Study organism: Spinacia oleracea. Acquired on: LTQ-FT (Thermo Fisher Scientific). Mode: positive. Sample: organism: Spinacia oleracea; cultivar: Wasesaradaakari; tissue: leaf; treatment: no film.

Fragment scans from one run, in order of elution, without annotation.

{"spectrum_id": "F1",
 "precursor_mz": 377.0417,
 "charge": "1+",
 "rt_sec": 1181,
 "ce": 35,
 "masses": [308.980,307.900],
 "heights": [100,67]}

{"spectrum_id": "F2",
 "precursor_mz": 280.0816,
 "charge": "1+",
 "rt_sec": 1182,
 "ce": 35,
 "masses": [147.088],
 "heights": [100]}

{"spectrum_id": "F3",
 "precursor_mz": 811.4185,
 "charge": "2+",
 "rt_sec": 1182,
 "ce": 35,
 "masses": [736.964,680.506,736.238,679.724,722.683,1164.496,666.489,788.091,1165.490,665.807],
 "heights": [100,70,70,49,32,29,19,19,18,18]}

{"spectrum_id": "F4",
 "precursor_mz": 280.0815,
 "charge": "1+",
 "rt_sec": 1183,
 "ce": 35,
 "masses": [147.067],
 "heights": [100]}

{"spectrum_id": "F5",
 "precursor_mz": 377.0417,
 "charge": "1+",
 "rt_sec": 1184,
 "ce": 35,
 "masses": [309.057,307.940],
 "heights": [100,42]}

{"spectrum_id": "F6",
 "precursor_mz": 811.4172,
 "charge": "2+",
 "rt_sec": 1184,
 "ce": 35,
 "masses": [736.561,679.828,680.488,1164.446,737.459,666.432,1165.522,665.725,788.470,1222.525],
 "heights": [100,36,36,19,16,15,14,11,10,9]}

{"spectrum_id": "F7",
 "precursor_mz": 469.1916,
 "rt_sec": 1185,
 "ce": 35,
 "masses": [451.166,432.880,450.531,423.957,307.032,449.911,440.035,445.890,354.048,374.822],
 "heights": [100,64,64,22,19,17,16,13,12,12]}

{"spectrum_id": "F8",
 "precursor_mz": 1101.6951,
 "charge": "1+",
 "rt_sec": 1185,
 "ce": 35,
 "masses": [665.214,1083.560,647.126,485.229,1043.269,607.330,891.414,486.207,632.276,970.374],
 "heights": [100,29,27,17,15,14,9,7,7,5]}

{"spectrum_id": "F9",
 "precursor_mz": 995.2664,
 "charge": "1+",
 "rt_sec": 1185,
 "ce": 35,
 "masses": [974.259,963.574,980.020,333.066,969.801,964.554,970.407,915.470,958.392,339.079],
 "heights": [100,69,67,66,44,38,37,34,29,29]}

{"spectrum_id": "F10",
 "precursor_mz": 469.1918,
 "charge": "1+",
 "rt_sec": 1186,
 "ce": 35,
 "masses": [451.112,432.969,450.274,306.729,289.068,455.956,307.359,415.240,388.994,431.901],
 "heights": [100,54,33,18,14,13,11,10,7,5]}

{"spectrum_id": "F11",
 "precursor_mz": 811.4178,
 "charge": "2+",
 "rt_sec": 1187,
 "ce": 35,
 "masses": [736.571,680.479,679.757,666.091,722.573,1164.463,737.452,1165.486,788.491,793.540],
 "heights": [100,34,33,20,19,18,16,13,11,10]}

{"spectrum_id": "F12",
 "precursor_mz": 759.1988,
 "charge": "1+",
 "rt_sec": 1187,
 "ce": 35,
 "masses": [303.215,464.992,627.024,345.202,435.025,597.052],
 "heights": [100,13,9,8,8,7]}

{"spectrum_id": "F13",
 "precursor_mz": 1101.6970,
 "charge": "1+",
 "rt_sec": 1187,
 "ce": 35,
 "masses": [665.290,647.295,1083.558,485.341,1043.368,607.234,486.251,892.388,339.077,891.318],
 "heights": [100,30,26,20,17,10,9,7,6,5]}

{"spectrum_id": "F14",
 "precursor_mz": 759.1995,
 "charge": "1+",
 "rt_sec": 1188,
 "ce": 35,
 "masses": [303.086,626.880,465.083,596.859,435.187,345.158,447.104],
 "heights": [100,16,16,10,7,5,4]}

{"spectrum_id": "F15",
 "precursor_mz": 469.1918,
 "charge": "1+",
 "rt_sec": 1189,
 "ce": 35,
 "masses": [451.140,450.392,433.050,453.182,374.435,307.051,377.458,371.694,329.298,422.092],
 "heights": [100,68,41,19,17,11,9,8,8,7]}

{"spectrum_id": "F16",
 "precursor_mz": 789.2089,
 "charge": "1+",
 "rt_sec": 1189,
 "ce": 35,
 "masses": [333.047,318.121,656.984,465.048,375.051,494.994],
 "heights": [100,14,7,7,6,6]}

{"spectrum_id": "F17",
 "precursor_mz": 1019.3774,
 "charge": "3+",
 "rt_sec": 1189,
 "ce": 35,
 "masses": [998.480,975.679,970.102,1345.182,965.600,964.405,1001.921,934.302,994.349,969.217],
 "heights": [100,95,85,73,71,69,59,55,53,40]}

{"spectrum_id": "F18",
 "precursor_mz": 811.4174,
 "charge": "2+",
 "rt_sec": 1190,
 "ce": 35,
 "masses": [736.562,680.454,679.691,1164.496,666.040,722.999,737.511,1165.494,788.465,1221.525],
 "heights": [100,47,40,25,22,15,13,11,11,11]}

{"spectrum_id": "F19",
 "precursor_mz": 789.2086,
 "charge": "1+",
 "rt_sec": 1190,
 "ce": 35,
 "masses": [333.031,318.103,495.071,465.149,375.173,656.834,626.951],
 "heights": [100,16,6,5,5,5,5]}

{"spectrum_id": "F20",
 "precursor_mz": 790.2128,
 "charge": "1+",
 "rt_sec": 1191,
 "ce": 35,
 "masses": [333.114,334.072,772.252,318.103,376.155,658.196,464.936,375.125,771.506,319.029],
 "heights": [100,59,28,16,15,15,12,12,12,11]}

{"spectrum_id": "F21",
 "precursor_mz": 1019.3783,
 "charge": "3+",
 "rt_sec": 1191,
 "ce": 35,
 "masses": [975.641,970.024,999.033,963.861,964.916,1001.787,939.675,1344.966,994.680,960.459],
 "heights": [100,61,56,55,48,40,38,37,37,36]}

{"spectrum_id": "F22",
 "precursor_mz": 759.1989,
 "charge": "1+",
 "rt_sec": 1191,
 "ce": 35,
 "masses": [303.205,626.700,741.002,465.072,435.082,281.273,627.320,737.896,596.976,742.345],
 "heights": [100,13,11,11,8,8,8,6,6,6]}

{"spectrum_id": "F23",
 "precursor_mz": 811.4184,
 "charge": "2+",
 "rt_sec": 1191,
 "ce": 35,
 "masses": [736.949,680.082,736.285,1164.480,788.107,1165.436,680.893,722.615,666.468,1222.555],
 "heights": [100,88,46,23,23,22,22,22,18,14]}

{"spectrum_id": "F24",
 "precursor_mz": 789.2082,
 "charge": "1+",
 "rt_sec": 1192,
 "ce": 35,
 "masses": [333.081,318.002,465.155,495.055,375.196,656.747,627.064],
 "heights": [100,23,16,12,12,8,8]}

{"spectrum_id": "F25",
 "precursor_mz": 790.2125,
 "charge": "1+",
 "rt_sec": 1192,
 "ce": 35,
 "masses": [333.050,318.100,656.851,494.987,465.042,334.081,375.193,626.950],
 "heights": [100,15,9,8,6,6,5,4]}

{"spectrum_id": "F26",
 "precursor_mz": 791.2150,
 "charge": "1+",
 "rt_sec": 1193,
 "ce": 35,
 "masses": [765.591,333.121,335.197,624.226,334.086,772.754,762.085,658.997,466.900,574.361],
 "heights": [100,44,40,38,36,22,19,17,15,12]}

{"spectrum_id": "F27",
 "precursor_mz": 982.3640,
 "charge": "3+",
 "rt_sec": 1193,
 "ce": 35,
 "masses": [964.840,957.577,951.640,961.912,945.797,1289.906,967.242,1391.451,942.390,903.201],
 "heights": [100,96,62,50,48,43,31,28,27,27]}

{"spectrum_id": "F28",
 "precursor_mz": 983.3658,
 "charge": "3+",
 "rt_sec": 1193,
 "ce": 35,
 "masses": [965.368,951.643,957.699,961.552,1290.166,903.173,942.703,959.253,922.471,946.040],
 "heights": [100,77,73,58,57,50,46,44,35,35]}

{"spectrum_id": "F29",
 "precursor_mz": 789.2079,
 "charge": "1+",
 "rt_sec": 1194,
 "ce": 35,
 "masses": [333.080,318.031,375.202,465.012,495.021,656.683,627.006],
 "heights": [100,16,12,10,8,5,5]}

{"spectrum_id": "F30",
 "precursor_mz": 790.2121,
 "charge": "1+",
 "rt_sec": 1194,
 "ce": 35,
 "masses": [333.127,334.090,318.136,494.989,656.842,375.092,465.088],
 "heights": [100,22,16,7,7,5,5]}

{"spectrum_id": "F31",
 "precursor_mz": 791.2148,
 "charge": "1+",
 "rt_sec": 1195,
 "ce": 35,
 "masses": [630.860,743.072,624.313,766.349,333.059,628.242,462.381,463.382,773.394,477.194],
 "heights": [100,99,74,68,67,64,58,52,45,44]}

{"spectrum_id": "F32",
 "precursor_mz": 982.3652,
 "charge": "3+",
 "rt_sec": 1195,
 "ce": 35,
 "masses": [961.587,957.452,965.298,964.556,1289.552,951.682,902.736,896.973,1391.541,956.067],
 "heights": [100,75,75,58,55,53,52,42,39,34]}

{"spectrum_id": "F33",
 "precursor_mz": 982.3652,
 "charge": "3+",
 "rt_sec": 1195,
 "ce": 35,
 "masses": [961.503,945.713,1289.226,964.891,951.557,957.472,964.047,927.703,960.890,1280.557],
 "heights": [100,96,93,91,88,80,72,66,63,62]}

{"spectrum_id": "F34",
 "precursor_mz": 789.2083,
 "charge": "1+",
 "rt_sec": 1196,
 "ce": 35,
 "masses": [333.180,318.050,375.093,495.064,465.183,627.051,656.725],
 "heights": [100,13,12,12,11,6,4]}

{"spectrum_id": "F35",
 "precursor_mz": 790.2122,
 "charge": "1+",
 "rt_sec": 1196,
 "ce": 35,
 "masses": [333.080,334.073,318.111,495.028,656.918,375.162,465.078],
 "heights": [100,28,16,7,6,5,5]}

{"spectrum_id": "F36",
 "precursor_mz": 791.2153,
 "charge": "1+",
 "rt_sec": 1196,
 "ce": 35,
 "masses": [333.259,461.948,622.114,334.322,549.371,466.435,539.504,645.519,531.215,729.497],
 "heights": [100,70,58,51,50,32,26,22,22,20]}

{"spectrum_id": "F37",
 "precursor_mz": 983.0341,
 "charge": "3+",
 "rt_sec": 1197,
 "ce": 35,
 "masses": [965.150,961.432,951.972,1289.432,957.820,922.387,902.806,1281.296,1416.488,957.135],
 "heights": [100,89,79,76,62,43,39,35,32,30]}

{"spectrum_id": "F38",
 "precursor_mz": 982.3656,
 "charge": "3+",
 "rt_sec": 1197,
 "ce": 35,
 "masses": [964.395,957.286,961.609,1289.198,927.475,902.492,896.707,960.564,951.524,921.945],
 "heights": [100,65,59,49,46,46,43,43,39,33]}

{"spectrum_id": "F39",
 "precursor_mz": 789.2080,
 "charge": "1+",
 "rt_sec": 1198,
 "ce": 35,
 "masses": [333.031,318.086,465.160,375.085,656.844,495.105,626.981],
 "heights": [100,16,10,9,9,9,6]}

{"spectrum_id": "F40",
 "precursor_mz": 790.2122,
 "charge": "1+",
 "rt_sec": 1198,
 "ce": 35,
 "masses": [333.089,334.118,318.060,656.832,495.012,375.104,465.075],
 "heights": [100,20,14,8,7,6,6]}

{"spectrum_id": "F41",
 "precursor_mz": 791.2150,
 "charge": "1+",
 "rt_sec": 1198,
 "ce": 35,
 "masses": [765.944,734.123,465.380,334.736,425.079,335.358,537.120,620.106,697.580,360.201],
 "heights": [100,85,52,43,34,33,30,24,24,17]}

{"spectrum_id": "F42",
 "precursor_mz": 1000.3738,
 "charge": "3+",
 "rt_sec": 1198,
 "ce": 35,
 "masses": [975.576,969.944,1316.606,920.989,980.119,977.379,982.978,946.362,979.054,985.374],
 "heights": [100,71,32,32,32,25,24,23,22,22]}

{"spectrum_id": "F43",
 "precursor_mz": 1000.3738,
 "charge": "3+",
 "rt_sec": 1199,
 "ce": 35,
 "masses": [969.659,975.386,979.676,920.830,1316.701,960.187,963.612,914.965,1418.429,966.244],
 "heights": [100,93,91,73,58,44,43,38,35,33]}

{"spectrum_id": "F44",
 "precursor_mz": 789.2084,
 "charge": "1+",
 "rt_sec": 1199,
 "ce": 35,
 "masses": [333.128,318.014,375.217,465.083,495.132,656.761],
 "heights": [100,17,9,9,7,5]}

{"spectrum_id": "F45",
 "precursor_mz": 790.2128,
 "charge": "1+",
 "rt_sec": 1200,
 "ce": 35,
 "masses": [333.086,318.155,656.847,495.090,465.100,375.134,626.993],
 "heights": [100,15,11,10,9,8,5]}

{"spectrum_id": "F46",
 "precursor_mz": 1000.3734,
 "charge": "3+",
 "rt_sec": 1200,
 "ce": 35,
 "masses": [975.714,969.743,979.338,921.067,982.982,960.661,1316.521,940.594,966.154,985.219],
 "heights": [100,78,62,46,40,35,33,30,29,26]}

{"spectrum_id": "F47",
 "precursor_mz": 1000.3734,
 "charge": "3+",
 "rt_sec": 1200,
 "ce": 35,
 "masses": [969.587,975.390,979.460,1307.966,1316.434,982.559,963.813,1418.462,951.338,1317.098],
 "heights": [100,93,50,43,37,28,25,23,22,21]}

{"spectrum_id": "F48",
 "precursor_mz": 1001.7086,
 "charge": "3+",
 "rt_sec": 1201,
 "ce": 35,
 "masses": [975.966,970.091,979.720,980.387,946.892,982.963,960.807,1317.553,964.575,921.082],
 "heights": [100,65,32,28,27,24,22,22,21,19]}

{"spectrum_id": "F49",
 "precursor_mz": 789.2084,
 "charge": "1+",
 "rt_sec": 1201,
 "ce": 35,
 "masses": [333.044,318.123,375.036,494.958,465.186,656.917],
 "heights": [100,19,8,8,6,4]}

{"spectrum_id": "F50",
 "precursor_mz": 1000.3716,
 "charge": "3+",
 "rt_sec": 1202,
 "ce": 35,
 "masses": [975.519,969.631,1316.755,979.606,982.891,945.954,920.810,1419.313,915.193,960.268],
 "heights": [100,59,58,54,44,34,32,26,26,25]}

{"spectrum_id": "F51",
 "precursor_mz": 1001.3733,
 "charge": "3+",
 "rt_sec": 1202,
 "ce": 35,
 "masses": [975.816,970.075,1316.667,964.089,979.742,960.933,983.773,1317.843,946.495,963.115],
 "heights": [100,66,47,42,40,39,36,35,33,31]}

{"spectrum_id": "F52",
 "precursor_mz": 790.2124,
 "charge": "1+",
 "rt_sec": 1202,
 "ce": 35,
 "masses": [333.130,318.051,465.158,627.009,657.001,494.978,375.062,334.119,466.208],
 "heights": [100,15,14,12,10,10,9,9,5]}

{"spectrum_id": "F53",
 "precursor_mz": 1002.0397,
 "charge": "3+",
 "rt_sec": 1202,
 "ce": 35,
 "masses": [976.393,970.418,983.915,980.376,947.248,964.829,1317.801,985.873,981.226,916.025],
 "heights": [100,67,62,49,38,33,28,26,23,22]}

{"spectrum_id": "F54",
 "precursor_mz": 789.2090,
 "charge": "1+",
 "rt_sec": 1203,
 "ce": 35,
 "masses": [333.095,318.052,656.813,465.137,494.972,375.151],
 "heights": [100,16,7,7,6,4]}

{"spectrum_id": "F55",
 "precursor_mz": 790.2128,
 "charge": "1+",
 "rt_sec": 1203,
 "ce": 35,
 "masses": [333.202,334.176,318.197,465.931,478.163,345.894,657.905,627.338,507.907,376.132],
 "heights": [100,90,34,24,24,17,15,13,13,13]}

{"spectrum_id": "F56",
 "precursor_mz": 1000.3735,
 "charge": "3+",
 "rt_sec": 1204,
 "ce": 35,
 "masses": [975.649,969.658,1316.605,979.473,920.782,963.924,1418.665,1308.037,982.748,945.970],
 "heights": [100,77,67,67,51,44,34,33,32,32]}

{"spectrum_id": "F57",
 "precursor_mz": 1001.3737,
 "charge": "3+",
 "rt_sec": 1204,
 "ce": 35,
 "masses": [975.719,970.415,964.128,921.255,1316.713,966.197,985.564,976.392,1418.960,1317.760],
 "heights": [100,86,82,59,48,47,47,45,43,40]}

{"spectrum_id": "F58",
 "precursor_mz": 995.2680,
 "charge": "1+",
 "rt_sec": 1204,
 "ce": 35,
 "masses": [333.086,500.988,339.180,318.079,885.881,863.433,805.482,861.129,866.341,945.681],
 "heights": [100,49,46,28,23,18,15,15,13,12]}

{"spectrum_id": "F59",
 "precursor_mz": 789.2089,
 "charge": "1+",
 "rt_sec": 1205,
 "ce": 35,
 "masses": [333.068,318.155,495.045,656.790,465.177,375.086],
 "heights": [100,18,9,7,6,4]}

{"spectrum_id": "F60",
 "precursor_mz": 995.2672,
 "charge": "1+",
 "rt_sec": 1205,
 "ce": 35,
 "masses": [333.204,500.921,495.008,339.027,973.667,938.168,958.110,864.690,318.004,928.760],
 "heights": [100,30,23,23,16,15,11,11,9,6]}

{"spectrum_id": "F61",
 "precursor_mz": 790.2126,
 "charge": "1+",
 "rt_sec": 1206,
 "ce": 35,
 "masses": [333.244,334.119,464.942,772.202,758.198,667.864,731.273,744.093,628.199,737.923],
 "heights": [100,66,36,34,29,28,27,22,22,19]}

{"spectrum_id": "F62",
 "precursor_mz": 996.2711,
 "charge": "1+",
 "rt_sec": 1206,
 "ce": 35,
 "masses": [833.426,686.989,655.971,794.336,890.329,358.110,962.850,978.525,851.383,590.345],
 "heights": [100,88,78,72,60,59,55,53,47,34]}

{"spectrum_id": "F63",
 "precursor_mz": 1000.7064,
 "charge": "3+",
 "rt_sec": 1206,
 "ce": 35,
 "masses": [969.659,1316.610,975.337,963.945,975.993,979.457,983.067,966.270,920.968,946.579],
 "heights": [100,68,60,58,56,52,43,42,33,33]}

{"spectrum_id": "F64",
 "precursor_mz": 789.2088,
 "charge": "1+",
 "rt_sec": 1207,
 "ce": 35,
 "masses": [333.030,318.040,494.889,375.070,465.125,657.011],
 "heights": [100,17,8,6,5,5]}

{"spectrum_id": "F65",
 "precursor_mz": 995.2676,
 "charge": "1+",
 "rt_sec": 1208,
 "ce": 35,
 "masses": [500.963,333.142,339.107,809.700,974.187,944.891,495.259,621.186,858.831,707.998],
 "heights": [100,44,44,33,24,21,21,21,20,17]}

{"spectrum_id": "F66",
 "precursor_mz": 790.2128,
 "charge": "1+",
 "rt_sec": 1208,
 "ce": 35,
 "masses": [334.116,333.120,772.022,565.599,755.361,762.688,694.759,319.151,627.471,775.886],
 "heights": [100,76,46,38,34,32,32,26,24,20]}

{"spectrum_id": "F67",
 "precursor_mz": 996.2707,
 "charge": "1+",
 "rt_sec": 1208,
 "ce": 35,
 "masses": [946.655,935.104,952.281,966.146,863.729,775.503,849.986,939.559,643.361,895.920],
 "heights": [100,93,89,84,72,71,66,64,55,52]}

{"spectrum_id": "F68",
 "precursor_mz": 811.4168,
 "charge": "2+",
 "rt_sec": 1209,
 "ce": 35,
 "masses": [736.561,680.065,1164.555,666.478,737.520,1165.527,788.060,723.006,1221.510,665.697],
 "heights": [100,58,19,15,13,13,13,13,12,11]}

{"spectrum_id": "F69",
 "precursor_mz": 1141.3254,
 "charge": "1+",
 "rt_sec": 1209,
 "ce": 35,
 "masses": [1082.456,1083.658,1122.522,1123.549,945.652,1011.454],
 "heights": [100,57,42,29,6,6]}

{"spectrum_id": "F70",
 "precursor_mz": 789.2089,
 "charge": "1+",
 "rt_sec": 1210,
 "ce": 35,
 "masses": [333.156,318.043,494.967,464.799,375.163],
 "heights": [100,14,6,5,4]}

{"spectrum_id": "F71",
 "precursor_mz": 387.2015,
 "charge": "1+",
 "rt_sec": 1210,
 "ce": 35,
 "masses": [207.068,224.910,369.310,378.392,203.067,295.174,291.928,149.184,179.086,160.908],
 "heights": [100,56,18,17,14,12,9,8,7,6]}

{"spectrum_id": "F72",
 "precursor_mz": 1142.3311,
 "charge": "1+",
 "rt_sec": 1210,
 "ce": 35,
 "masses": [1083.586,1123.515,1084.578,1082.803,1124.594],
 "heights": [100,52,36,18,12]}

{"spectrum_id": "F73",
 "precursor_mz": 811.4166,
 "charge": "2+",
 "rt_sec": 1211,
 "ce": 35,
 "masses": [736.602,680.476,679.800,666.166,737.465,1164.441,788.128,1165.462,722.664,793.161],
 "heights": [100,46,35,23,20,19,18,17,14,10]}

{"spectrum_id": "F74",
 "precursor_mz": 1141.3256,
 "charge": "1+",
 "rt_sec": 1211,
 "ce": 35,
 "masses": [1082.557,1083.609,1122.527,1081.852,1123.724,1054.502,1012.555],
 "heights": [100,69,47,17,17,8,4]}

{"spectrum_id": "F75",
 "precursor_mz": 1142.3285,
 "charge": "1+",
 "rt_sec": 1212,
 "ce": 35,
 "masses": [1083.356,1123.692,1084.493,1012.641,1055.457,1124.750],
 "heights": [100,50,31,8,7,6]}

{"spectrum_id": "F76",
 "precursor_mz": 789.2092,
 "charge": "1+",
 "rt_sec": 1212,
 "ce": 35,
 "masses": [333.082,318.024,495.156,465.028,627.096,375.021,657.072],
 "heights": [100,19,12,12,8,6,5]}

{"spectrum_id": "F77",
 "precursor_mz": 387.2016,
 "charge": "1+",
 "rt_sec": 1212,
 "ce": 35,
 "masses": [207.179,369.155,378.223,297.981,225.239,203.199,368.432,343.027,379.038,189.145],
 "heights": [100,53,42,38,35,31,30,25,24,22]}

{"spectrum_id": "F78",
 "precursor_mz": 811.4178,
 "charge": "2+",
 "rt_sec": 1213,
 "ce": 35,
 "masses": [680.062,736.944,736.237,666.083,1164.420,722.738,788.139,1165.414,1221.472,1222.469],
 "heights": [100,97,79,32,27,26,25,20,15,14]}

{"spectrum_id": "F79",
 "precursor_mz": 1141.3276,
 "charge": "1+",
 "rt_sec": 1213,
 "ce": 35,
 "masses": [1082.534,1122.480,1083.600,1081.913,1123.559,1054.433],
 "heights": [100,47,38,22,18,5]}

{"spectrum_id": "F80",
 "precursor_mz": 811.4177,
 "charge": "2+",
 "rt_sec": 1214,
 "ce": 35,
 "masses": [736.956,680.081,736.247,666.071,1164.510,1165.469,680.963,722.992,1221.452,788.483],
 "heights": [100,98,61,31,25,22,19,16,15,14]}

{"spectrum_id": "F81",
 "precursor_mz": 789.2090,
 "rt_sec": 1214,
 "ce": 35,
 "masses": [333.071,318.132,495.072,656.845,771.490,699.321,627.126,375.129,477.334,770.500],
 "heights": [100,11,11,9,7,7,6,5,5,5]}

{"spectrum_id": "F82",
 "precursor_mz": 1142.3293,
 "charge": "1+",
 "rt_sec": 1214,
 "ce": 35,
 "masses": [1083.492,1123.592,1084.466,1082.875,1124.681,1013.578],
 "heights": [100,46,26,14,10,5]}

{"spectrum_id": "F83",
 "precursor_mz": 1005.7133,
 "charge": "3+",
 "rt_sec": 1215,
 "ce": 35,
 "masses": [988.346,965.744,975.036,984.905,980.722,926.120,969.188,951.238,963.656,1426.716],
 "heights": [100,71,70,70,65,53,47,41,41,38]}

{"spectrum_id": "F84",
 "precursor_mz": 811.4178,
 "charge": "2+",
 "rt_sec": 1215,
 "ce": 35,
 "masses": [736.580,680.528,679.809,666.107,1164.480,737.444,1165.469,723.048,788.539,1065.433],
 "heights": [100,43,33,22,21,20,14,13,10,10]}

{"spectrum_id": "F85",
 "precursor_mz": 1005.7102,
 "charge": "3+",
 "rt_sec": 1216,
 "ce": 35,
 "masses": [969.330,974.931,985.162,988.522,981.111,984.535,920.159,960.223,982.258,971.287],
 "heights": [100,99,86,83,60,48,41,37,36,36]}

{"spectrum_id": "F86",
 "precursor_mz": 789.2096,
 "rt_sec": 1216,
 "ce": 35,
 "masses": [333.142,318.138,657.072,755.430,375.056,465.121,627.052,770.295,741.736,661.489],
 "heights": [100,13,10,7,7,6,5,5,5,5]}

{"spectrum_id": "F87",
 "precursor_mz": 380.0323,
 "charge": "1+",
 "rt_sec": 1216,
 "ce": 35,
 "masses": [311.940,311.004,309.985],
 "heights": [100,33,10]}

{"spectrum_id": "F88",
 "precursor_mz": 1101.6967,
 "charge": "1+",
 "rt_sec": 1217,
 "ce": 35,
 "masses": [665.226,647.312,1083.576,1043.390,485.234,607.217,486.172,339.074,970.290,891.307],
 "heights": [100,29,26,19,17,16,12,8,6,6]}

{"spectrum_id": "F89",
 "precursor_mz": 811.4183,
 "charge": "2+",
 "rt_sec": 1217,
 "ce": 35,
 "masses": [736.543,680.440,679.746,666.092,1164.490,722.634,737.530,1165.489,1221.454,787.756],
 "heights": [100,47,33,22,20,19,17,13,10,10]}

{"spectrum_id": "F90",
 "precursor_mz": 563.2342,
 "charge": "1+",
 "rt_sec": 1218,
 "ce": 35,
 "masses": [504.051,533.195,432.316,161.010,441.421,554.514,548.353,226.974,339.177,328.370],
 "heights": [100,83,39,37,37,33,30,22,21,20]}

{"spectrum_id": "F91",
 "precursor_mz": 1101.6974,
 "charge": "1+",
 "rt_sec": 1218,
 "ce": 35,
 "masses": [665.248,647.257,485.247,1083.506,1043.410,486.183,607.326,892.222,504.200,339.171],
 "heights": [100,30,22,22,16,10,8,8,5,5]}

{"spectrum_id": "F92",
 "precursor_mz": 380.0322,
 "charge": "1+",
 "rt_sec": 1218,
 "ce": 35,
 "masses": [311.956,311.125,309.963],
 "heights": [100,28,5]}

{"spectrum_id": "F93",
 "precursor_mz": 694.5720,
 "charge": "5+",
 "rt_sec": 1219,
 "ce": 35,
 "masses": [821.483,797.062,845.679,778.533,797.985,793.388,629.013,817.001,1027.214,561.440],
 "heights": [100,23,19,10,8,8,8,6,5,5]}

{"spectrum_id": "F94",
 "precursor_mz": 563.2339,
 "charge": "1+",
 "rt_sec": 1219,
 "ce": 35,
 "masses": [530.938,533.604,314.293,523.764,475.298,528.138,484.142,534.352,386.244,446.364],
 "heights": [100,98,62,59,47,29,27,26,24,22]}

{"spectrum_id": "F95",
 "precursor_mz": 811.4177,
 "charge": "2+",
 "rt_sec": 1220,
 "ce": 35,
 "masses": [736.546,680.447,679.728,665.990,1164.451,722.644,737.448,1165.425,1221.495,788.442],
 "heights": [100,41,37,21,20,18,14,13,12,12]}

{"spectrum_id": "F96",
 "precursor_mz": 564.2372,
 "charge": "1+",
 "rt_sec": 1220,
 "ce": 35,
 "masses": [546.042,535.144,546.746,475.536,541.597,402.378,371.981,377.239,536.494,519.215],
 "heights": [100,79,44,37,34,32,24,20,18,17]}

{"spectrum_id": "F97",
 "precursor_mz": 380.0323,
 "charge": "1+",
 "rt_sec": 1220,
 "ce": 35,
 "masses": [311.938,311.127,309.972],
 "heights": [100,33,7]}

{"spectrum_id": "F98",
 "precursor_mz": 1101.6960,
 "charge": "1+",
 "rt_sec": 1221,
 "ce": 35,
 "masses": [665.260,647.280,1083.640,1043.404,485.275,607.383,339.059,486.307,598.292,745.361],
 "heights": [100,27,23,18,15,11,7,6,5,5]}

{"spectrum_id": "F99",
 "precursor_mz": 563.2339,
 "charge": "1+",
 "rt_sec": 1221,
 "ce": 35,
 "masses": [486.897,534.251,401.281,496.716,532.480,518.942,424.250,477.118,330.224,504.249],
 "heights": [100,56,43,39,32,27,25,24,21,20]}

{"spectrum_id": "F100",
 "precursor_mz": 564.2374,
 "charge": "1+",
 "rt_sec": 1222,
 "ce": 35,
 "masses": [520.726,500.908,433.934,499.731,368.944,534.458,547.677,444.807,546.255,535.151],
 "heights": [100,76,69,62,60,54,53,51,47,47]}

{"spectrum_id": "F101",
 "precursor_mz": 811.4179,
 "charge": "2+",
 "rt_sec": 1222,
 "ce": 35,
 "masses": [736.995,680.500,736.268,679.767,666.141,1164.518,788.163,1165.497,722.655,1221.471],
 "heights": [100,58,51,44,32,24,24,23,20,13]}

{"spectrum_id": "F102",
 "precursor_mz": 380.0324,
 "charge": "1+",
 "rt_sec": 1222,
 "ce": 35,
 "masses": [311.994,311.236,310.123],
 "heights": [100,29,7]}

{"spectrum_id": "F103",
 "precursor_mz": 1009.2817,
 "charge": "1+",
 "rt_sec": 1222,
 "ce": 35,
 "masses": [347.069,332.088,339.035,983.444,508.781,870.312,970.594,670.886,807.115,960.967],
 "heights": [100,36,33,23,20,19,17,16,15,10]}

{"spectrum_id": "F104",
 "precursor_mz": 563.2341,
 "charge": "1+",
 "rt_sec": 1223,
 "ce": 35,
 "masses": [540.610,476.411,475.709,534.384,314.339,401.156,196.146,489.986,531.902,354.062],
 "heights": [100,77,68,58,44,32,26,23,23,20]}

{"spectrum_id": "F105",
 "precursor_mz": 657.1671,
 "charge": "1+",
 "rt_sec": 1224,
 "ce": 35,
 "masses": [495.070,333.126,638.423,569.154,565.817,480.820,586.487,639.040,318.063,561.878],
 "heights": [100,79,26,17,13,12,11,10,10,9]}

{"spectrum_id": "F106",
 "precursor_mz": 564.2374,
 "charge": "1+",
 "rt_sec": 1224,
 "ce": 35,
 "masses": [464.967,503.213,485.028,532.179,535.141,253.108,521.027,471.651,422.178,450.412],
 "heights": [100,88,75,54,43,43,43,41,40,36]}

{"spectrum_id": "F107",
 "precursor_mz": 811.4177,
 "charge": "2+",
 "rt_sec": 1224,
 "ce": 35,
 "masses": [736.950,680.049,736.254,666.089,1164.465,788.045,1165.471,723.047,680.989,1221.453],
 "heights": [100,97,71,36,30,26,22,18,17,15]}

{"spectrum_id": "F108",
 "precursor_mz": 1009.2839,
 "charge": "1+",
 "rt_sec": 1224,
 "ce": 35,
 "masses": [347.210,951.670,970.711,332.085,930.682,508.940,986.823,906.729,343.376,469.115],
 "heights": [100,57,24,22,20,18,16,15,15,15]}

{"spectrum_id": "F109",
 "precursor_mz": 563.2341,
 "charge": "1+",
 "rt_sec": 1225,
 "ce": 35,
 "masses": [533.687,540.059,400.828,531.800,522.430,459.971,545.320,316.226,455.201,432.453],
 "heights": [100,53,53,52,48,42,40,40,38,35]}

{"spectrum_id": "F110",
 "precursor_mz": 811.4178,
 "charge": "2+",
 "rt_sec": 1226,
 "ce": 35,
 "masses": [736.980,736.361,680.446,679.753,666.203,1164.581,722.637,788.102,1165.524,1065.338],
 "heights": [100,68,67,41,38,26,26,23,21,14]}

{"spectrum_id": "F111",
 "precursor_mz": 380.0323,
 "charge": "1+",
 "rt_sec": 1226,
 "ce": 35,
 "masses": [312.009,311.180,310.132],
 "heights": [100,40,12]}

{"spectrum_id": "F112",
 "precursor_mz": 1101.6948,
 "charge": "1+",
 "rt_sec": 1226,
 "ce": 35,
 "masses": [665.302,647.305,1083.552,485.231,1043.280,607.230,339.178,486.291,970.451,891.414],
 "heights": [100,26,23,17,16,8,8,6,6,4]}

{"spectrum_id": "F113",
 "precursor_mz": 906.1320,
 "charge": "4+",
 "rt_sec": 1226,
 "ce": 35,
 "masses": [1121.414,1088.591,1115.371,1159.508,1122.151,1170.478,1109.545,1082.205,1082.941,1087.961],
 "heights": [100,43,34,20,16,15,15,14,14,10]}

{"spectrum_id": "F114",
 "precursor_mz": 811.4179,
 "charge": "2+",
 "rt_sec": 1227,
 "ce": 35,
 "masses": [736.995,736.301,680.462,679.763,666.114,722.628,1164.470,788.071,1165.444,1221.481],
 "heights": [100,76,71,44,38,29,28,25,24,14]}

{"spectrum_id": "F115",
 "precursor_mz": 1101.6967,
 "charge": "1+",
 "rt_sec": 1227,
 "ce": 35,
 "masses": [665.211,647.255,1083.573,485.283,1043.415,486.265,607.397,339.132,391.244,891.192],
 "heights": [100,36,35,21,15,13,12,8,8,7]}

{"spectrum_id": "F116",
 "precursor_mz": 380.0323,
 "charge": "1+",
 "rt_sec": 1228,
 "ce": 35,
 "masses": [312.039,311.007,309.981],
 "heights": [100,24,6]}

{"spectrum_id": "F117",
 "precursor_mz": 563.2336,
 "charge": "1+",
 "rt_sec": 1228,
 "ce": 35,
 "masses": [524.970,518.900,505.167,527.545,432.378,341.051,475.307,400.256,225.240,533.395],
 "heights": [100,91,68,67,54,51,49,49,45,44]}

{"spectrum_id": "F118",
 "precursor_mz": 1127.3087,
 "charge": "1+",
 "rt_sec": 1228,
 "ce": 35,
 "masses": [1068.611,1108.603,1069.660,1098.770,1067.593,997.316,1041.014,1109.732,901.606],
 "heights": [100,51,18,13,12,7,6,6,4]}
